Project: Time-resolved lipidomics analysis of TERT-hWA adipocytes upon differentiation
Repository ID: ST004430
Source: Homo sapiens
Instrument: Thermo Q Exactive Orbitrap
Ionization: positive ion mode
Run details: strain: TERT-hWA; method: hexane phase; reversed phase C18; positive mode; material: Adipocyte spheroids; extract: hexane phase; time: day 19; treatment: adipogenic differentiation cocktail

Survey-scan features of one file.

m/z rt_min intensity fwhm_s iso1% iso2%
560.424 12.92 4.5e4 105 - -
557.446 12.92 4.5e4 67 - -
439.872 12.92 4.2e4 35 - -
400.233 12.92 4.1e4 21 - -
943.736 12.97 8.5e4 21 64 -
470.812 12.97 6.3e4 562 - -
569.387 12.97 5.8e4 19 - -
335.175 12.97 5.2e4 172 - -
359.859 12.97 4.9e4 191 - -
886.768 12.97 4.7e4 150 - -
777.813 12.97 4.6e4 175 - -
332.916 12.97 4.5e4 446 - -
301.162 12.97 3.9e4 35 - -
436.858 12.97 3.4e4 35 - -
460.306 13.01 4.5e4 56 - -
399.308 13.01 4.3e4 56 - -
384.347 13.01 4.2e4 56 - -
274.165 13.01 4.1e4 19 - -
316.212 13.01 4.0e4 46 - -
276.217 13.01 3.8e4 51 - -
786.254 13.06 1.0e5 13 - -
787.255 13.06 8.9e4 11 - -
631.810 13.06 4.8e4 175 - -
326.342 13.06 3.9e4 35 - -
352.103 13.06 3.9e4 45 - -
429.844 13.06 3.6e4 30 - -
317.115 13.10 1.5e5 185 - -
666.568 13.10 1.2e5 24 49 -
671.522 13.10 8.7e4 21 - -
672.525 13.10 6.1e4 27 - -
350.987 13.10 5.4e4 180 - -
442.303 13.10 5.3e4 177 - -
514.876 13.10 5.0e4 185 - -
698.594 13.10 4.4e4 13 - -
304.300 13.10 3.8e4 172 - -
399.178 13.10 3.6e4 137 - -
294.192 13.10 3.4e4 22 - -
311.147 13.15 4.0e4 45 - -
267.121 13.15 3.7e4 24 - -
716.467 13.19 7.7e4 16 - -
661.481 13.19 6.5e4 22 - -
567.322 13.19 6.3e4 183 - -
640.552 13.24 2.7e5 19 47 -
645.507 13.24 1.8e5 22 43 -
351.100 13.24 1.7e5 185 - -
455.314 13.24 4.2e4 172 - -
366.264 13.24 4.1e4 22 - -
283.151 13.24 3.7e4 46 - -
659.501 13.28 1.5e5 16 43 -
666.604 13.28 5.5e4 11 - -
251.164 13.28 4.9e4 328 - -
269.175 13.28 4.4e4 161 - -
703.547 13.28 4.1e4 16 - -
699.797 13.28 3.7e4 24 - -
652.672 13.33 1.9e5 19 46 -
638.657 13.33 1.4e5 24 49 -
596.610 13.33 1.4e5 16 40 -
624.641 13.33 7.4e4 21 - -
415.273 13.33 6.5e4 185 - -
339.289 13.37 7.0e4 16 - -
348.990 13.37 6.2e4 183 - -
604.791 13.37 5.9e4 649 - -
285.131 13.37 4.3e4 35 - -
640.587 13.42 1.8e5 16 45 -
818.189 13.42 1.8e5 19 75 71
271.033 13.42 6.2e4 48 - -
269.074 13.42 4.6e4 48 - -
284.993 13.42 3.9e4 38 - -
813.658 13.46 1.9e5 13 60 -
808.703 13.46 1.5e5 16 55 -
529.462 13.46 1.1e5 16 - -
283.226 13.46 3.7e4 35 - -
330.300 13.46 3.5e4 161 - -
393.299 13.51 2.0e5 188 - -
269.136 13.51 5.1e4 180 - -
299.147 13.51 5.1e4 177 - -
886.769 13.51 4.5e4 81 - -
305.252 13.51 4.3e4 175 - -
607.471 13.55 1.9e5 13 36 -
1116.244 13.55 5.6e4 11 90 -
462.147 13.55 5.0e4 172 - -
787.642 13.55 4.9e4 13 - -
368.872 13.55 4.4e4 193 - -
251.128 13.59 5.9e4 180 - -
271.115 13.59 5.6e4 180 - -
328.321 13.59 4.0e4 35 - -
726.287 13.64 1.5e5 13 61 -
285.242 13.64 4.5e4 64 - -
377.327 13.64 3.9e4 51 - -
380.280 13.64 3.7e4 37 - -
349.060 13.68 5.5e4 183 - -
293.173 13.68 4.2e4 174 - -
399.178 13.68 4.2e4 27 - -
285.298 13.68 4.1e4 185 - -
711.553 13.77 1.5e5 13 46 -
704.581 13.77 1.2e5 13 - -
735.554 13.77 8.9e4 11 - -
730.599 13.82 1.1e5 13 - -
258.170 13.82 3.8e4 32 - -
706.599 13.86 2.2e5 48 52 -
771.611 13.86 2.1e5 30 60 -
787.580 13.86 1.1e5 16 - -
840.678 13.86 7.8e4 11 - -
764.676 13.86 6.0e4 21 - -
252.217 13.86 5.1e4 275 - -
456.230 13.86 5.0e4 180 - -
266.196 13.86 4.7e4 264 - -
271.227 13.86 4.0e4 54 - -
786.573 13.91 1.1e5 11 - -
835.722 13.91 9.6e4 11 - -
719.477 13.91 9.6e4 11 - -
794.688 13.91 8.2e4 19 - -
329.230 13.91 7.9e4 61 - -
393.288 13.91 7.0e4 59 - -
734.629 13.91 6.6e4 21 - -
295.212 13.91 4.8e4 135 - -
448.291 13.91 4.5e4 32 - -
400.233 13.91 4.3e4 46 - -
717.482 13.95 2.7e5 14 - -
808.703 13.95 2.0e5 22 54 -
795.497 13.95 1.9e5 14 47 -
793.614 13.95 1.7e5 19 53 -
863.486 13.95 1.6e5 11 - -
770.647 13.95 1.4e5 11 - -
637.542 13.95 1.4e5 14 - -
724.609 13.95 1.2e5 14 - -
638.543 13.95 9.6e4 11 - -
853.452 13.95 8.1e4 11 - -
744.498 13.95 8.1e4 11 - -
792.672 13.95 7.4e4 16 - -
560.423 13.95 7.1e4 200 - -
263.082 13.95 5.9e4 134 - -
289.141 13.95 5.5e4 46 - -
326.342 13.95 4.7e4 24 - -
974.812 13.95 4.6e4 46 - -
762.820 13.95 4.5e4 258 - -
253.216 13.95 4.5e4 46 - -
1049.800 14.00 2.4e5 19 58 22
642.568 14.00 1.6e5 14 - -
628.500 14.00 8.1e4 372 - -
695.600 14.00 7.7e4 40 - -
832.701 14.00 7.6e4 24 - -
780.669 14.00 5.3e4 46 - -
313.235 14.00 4.6e4 91 - -
672.777 14.00 4.4e4 91 - -
389.346 14.00 3.9e4 32 - -
740.639 14.04 1.9e5 19 61 -
355.283 14.04 1.4e5 24 - -
806.686 14.04 6.9e4 51 - -
281.165 14.04 5.3e4 188 - -
745.594 14.09 1.9e5 24 55 -
811.641 14.09 8.0e4 51 - -
837.659 14.09 4.6e4 57 - -
346.010 14.13 5.9e4 361 - -
495.835 14.13 4.7e4 57 - -
429.843 14.13 4.2e4 32 - -
782.688 14.13 4.0e4 16 - -
732.613 14.18 8.9e4 27 - -
699.554 14.18 6.9e4 30 - -
737.571 14.18 6.2e4 11 - -
304.300 14.18 4.3e4 24 - -
685.436 14.22 2.4e5 73 - -
701.410 14.22 1.7e5 30 41 -
694.598 14.22 1.3e5 49 - -
750.794 14.22 9.0e4 692 - -
861.737 14.22 6.7e4 11 - -
465.378 14.22 5.4e4 329 - -
456.231 14.22 4.0e4 30 - -
746.542 14.27 1.7e5 11 - -
780.594 14.27 1.5e5 14 - -
808.625 14.27 1.2e5 8 - -
751.498 14.27 1.1e5 14 - -
785.549 14.27 8.5e4 14 - -
288.181 14.27 4.7e4 291 - -
710.519 14.27 4.2e4 19 - -
332.280 14.31 9.0e4 504 - -
712.557 14.31 5.2e4 24 - -
436.871 14.31 4.9e4 51 - -
265.180 14.31 4.5e4 46 - -
529.463 14.36 4.4e4 11 - -
351.100 14.40 1.7e5 192 25 -
394.302 14.40 5.7e4 54 - -
378.358 14.40 4.3e4 21 - -
807.562 14.45 2.3e5 13 56 -
802.606 14.45 2.1e5 13 59 -
868.589 14.45 9.6e4 11 - -
823.533 14.45 8.0e4 11 - -
359.254 14.45 4.6e4 51 - -
400.904 14.45 4.3e4 13 - -
267.121 14.45 4.2e4 30 - -
308.207 14.45 4.0e4 22 - -
553.460 14.49 2.8e5 54 38 -
689.513 14.49 1.9e5 19 45 -
430.244 14.49 1.1e5 54 - -
271.033 14.49 6.6e4 49 - -
462.147 14.49 6.4e4 170 - -
376.060 14.49 6.4e4 62 - -
337.235 14.49 3.9e4 16 - -
806.610 14.54 2.7e5 13 61 -
783.533 14.54 2.2e5 13 53 -
799.508 14.54 1.5e5 13 - -
892.209 14.54 5.8e4 13 - -
269.075 14.54 4.6e4 38 - -
631.810 14.54 4.2e4 32 - -
455.314 14.54 4.1e4 40 - -
312.253 14.54 3.9e4 29 - -
293.173 14.58 4.2e4 65 - -
643.572 14.58 4.0e4 21 - -
448.351 14.58 3.9e4 32 - -
857.664 14.63 2.6e5 16 55 -
335.175 14.63 4.7e4 35 - -
283.152 14.63 4.0e4 46 - -
516.457 14.67 6.8e4 11 - -
349.060 14.67 5.9e4 51 - -
251.163 14.67 4.9e4 65 - -
391.108 14.71 5.0e4 32 - -
283.226 14.71 3.9e4 35 - -
831.648 14.76 1.0e5 19 65 -
348.990 14.76 6.2e4 65 - -
429.262 14.76 4.1e4 30 - -
855.648 14.80 8.3e4 49 - -
311.147 14.80 3.9e4 46 - -
865.690 14.85 1.6e5 32 68 -
787.642 14.85 7.0e4 16 - -
631.554 14.85 6.9e4 13 - -
268.176 14.85 4.8e4 40 - -
860.734 14.90 1.4e5 49 63 -
476.905 14.90 3.9e4 65 - -
755.561 14.94 2.3e5 8 - -
619.528 14.94 1.7e5 13 - -
694.719 14.94 8.5e4 22 - -
252.181 14.94 5.5e4 65 - -
974.813 14.94 5.3e4 92 - -
352.248 14.94 5.0e4 76 - -
563.822 14.94 5.0e4 51 - -
454.293 14.94 4.1e4 35 - -
762.661 14.98 2.7e5 13 48 -
813.659 14.98 1.8e5 40 48 -
614.573 14.98 1.0e5 14 - -
300.217 14.98 5.6e4 261 - -
450.358 14.98 5.0e4 16 - -
682.551 15.03 2.3e5 25 - -
549.488 15.03 2.0e5 14 - -
745.513 15.03 1.2e5 25 - -
768.700 15.03 8.1e4 22 - -
965.704 15.03 5.4e4 22 - -
366.264 15.03 4.4e4 46 - -
411.347 15.08 1.7e5 14 - -
1078.835 15.08 1.2e5 30 55 -
687.504 15.08 1.1e5 25 - -
562.520 15.08 5.4e4 16 - -
752.640 15.08 5.1e4 19 - -
288.217 15.08 4.6e4 261 - -
429.319 15.12 5.2e4 49 - -
301.162 15.12 5.2e4 103 - -
850.749 15.12 4.4e4 14 - -
935.292 15.17 1.4e5 11 - -
271.227 15.17 5.2e4 114 - -
615.488 15.17 5.0e4 65 - -
760.646 15.21 1.9e5 22 50 -
684.804 15.21 7.7e4 646 - -
724.646 15.26 3.0e5 30 58 -
755.539 15.26 2.7e5 25 46 -
1077.831 15.26 1.9e5 30 - -
577.519 15.26 1.3e5 11 - -
821.647 15.26 1.1e5 25 - -
823.527 15.26 9.5e4 27 - -
765.602 15.26 8.7e4 11 - -
798.683 15.26 7.0e4 22 - -
891.517 15.26 6.4e4 22 - -
393.288 15.26 5.7e4 22 - -
817.684 15.26 5.4e4 27 - -
332.331 15.26 4.5e4 95 - -
356.389 15.26 4.3e4 154 - -
811.722 15.30 1.9e5 16 38 -
896.797 15.30 6.8e4 310 - -
722.629 15.35 2.4e5 16 56 -
641.839 15.35 8.0e4 482 - -
751.561 15.35 4.8e4 16 - -
762.821 15.35 4.7e4 25 - -
777.814 15.39 5.2e4 135 - -
383.315 15.44 2.6e5 24 26 -
740.677 15.44 1.6e5 13 - -
698.624 15.44 1.3e5 35 - -
726.659 15.44 1.2e5 19 - -
828.621 15.44 8.9e4 11 - -
476.905 15.44 5.0e4 16 - -
253.216 15.44 4.4e4 76 - -
670.599 15.48 2.3e5 27 47 -
821.517 15.48 1.2e5 11 - -
1051.816 15.48 8.8e4 14 - -
378.901 15.53 8.3e4 705 - -
514.876 15.53 5.0e4 173 - -
717.544 15.57 1.5e5 21 47 -
422.290 15.57 4.4e4 22 - -
774.575 15.62 1.6e5 13 47 -
779.530 15.62 1.3e5 13 - -
755.562 15.62 1.3e5 13 - -
855.706 15.62 5.0e4 19 - -
906.827 15.62 4.4e4 24 - -
290.867 15.62 4.4e4 27 - -
850.751 15.66 4.8e4 19 - -
606.788 15.66 4.3e4 35 - -
773.606 15.71 1.7e5 13 53 -
796.682 15.71 1.3e5 11 - -
422.327 15.71 7.9e4 444 - -
675.555 15.71 7.4e4 27 - -
536.803 15.71 6.1e4 783 - -
394.302 15.71 5.4e4 21 - -
571.436 15.71 5.3e4 32 - -
261.110 15.75 8.2e4 447 - -
308.207 15.75 4.2e4 22 - -
727.586 15.80 1.4e5 19 - -
723.634 15.80 8.1e4 11 - -
821.723 15.89 1.3e5 11 - -
549.488 15.89 1.3e5 43 - -
812.734 15.94 2.4e5 16 57 -
815.674 15.94 1.6e5 27 56 -
810.719 15.94 1.5e5 30 56 -
262.165 15.94 5.9e4 100 - -
285.298 15.94 4.6e4 43 - -
791.696 15.98 1.9e5 24 - -
888.766 15.98 1.5e5 92 55 -
349.060 15.98 5.4e4 57 - -
476.905 15.98 4.5e4 22 - -
563.822 15.98 4.3e4 35 - -
288.181 15.98 4.2e4 16 - -
1008.310 16.07 2.7e5 11 86 86
857.663 16.07 2.2e5 19 52 -
893.723 16.07 1.3e5 62 59 -
446.888 16.07 8.3e4 608 - -
285.243 16.07 4.7e4 38 - -
883.678 16.12 1.7e5 35 60 -
792.704 16.12 6.2e4 30 - -
252.181 16.12 5.5e4 164 - -
269.074 16.12 4.1e4 16 - -
1105.864 16.16 1.0e5 22 71 -
478.179 16.16 4.8e4 171 - -
276.217 16.16 4.5e4 30 - -
793.633 16.21 2.2e5 27 54 -
529.462 16.21 8.1e4 16 - -
260.194 16.21 5.2e4 149 - -
253.216 16.21 5.1e4 73 - -
269.175 16.21 4.9e4 138 - -
386.152 16.25 8.3e4 506 - -
715.520 16.25 4.8e4 11 - -
794.724 16.30 2.0e5 22 56 -
359.241 16.30 1.5e5 383 - -
682.807 16.30 1.2e5 514 - -
780.708 16.30 1.2e5 19 63 -
437.363 16.30 9.1e4 19 - -
753.680 16.30 7.1e4 16 - -
332.916 16.30 5.2e4 57 - -
283.190 16.30 4.9e4 16 - -
647.559 16.34 1.7e5 16 - -
820.739 16.34 9.4e4 13 - -
906.826 16.34 4.4e4 41 - -
642.604 16.39 1.1e5 13 - -
814.693 16.39 1.0e5 51 - -
816.711 16.39 5.5e4 16 - -
817.686 16.43 9.0e4 13 - -
330.301 16.43 4.0e4 27 - -
411.347 16.48 7.9e4 21 - -
777.813 16.48 4.0e4 16 - -
751.665 16.52 8.2e4 51 - -
762.820 16.52 5.4e4 29 - -
776.677 16.57 6.3e4 22 - -
313.162 16.57 5.6e4 243 - -
383.331 16.57 5.2e4 13 - -
288.181 16.57 4.3e4 13 - -
377.327 16.57 4.1e4 19 - -
911.709 16.61 5.4e4 11 - -
499.905 16.61 5.3e4 468 - -
335.175 16.61 5.1e4 35 - -
267.121 16.61 4.4e4 30 - -
337.235 16.61 4.4e4 27 - -
393.299 16.65 2.2e5 240 - -
429.319 16.65 5.0e4 68 - -
269.175 16.65 4.6e4 27 - -
745.575 16.70 2.4e5 14 54 -
752.678 16.70 1.9e5 16 56 -
293.173 16.70 4.8e4 76 - -
920.313 16.74 2.4e5 14 82 72
349.061 16.74 6.1e4 40 - -
604.791 16.74 5.1e4 49 - -
476.905 16.74 4.4e4 16 - -
737.575 16.79 2.4e5 14 51 -
732.618 16.79 1.7e5 16 47 -
698.630 16.79 1.5e5 27 - -
271.033 16.79 5.1e4 24 - -
495.835 16.79 5.1e4 108 - -
913.727 16.84 1.3e5 30 65 -
480.841 16.84 1.2e5 761 - -
703.586 16.84 1.0e5 19 - -
394.301 16.84 5.2e4 30 - -
571.437 16.84 5.0e4 24 - -
283.152 16.84 4.1e4 22 - -
264.929 16.88 7.2e4 735 - -
442.303 16.88 5.1e4 35 - -
391.108 16.88 5.1e4 100 - -
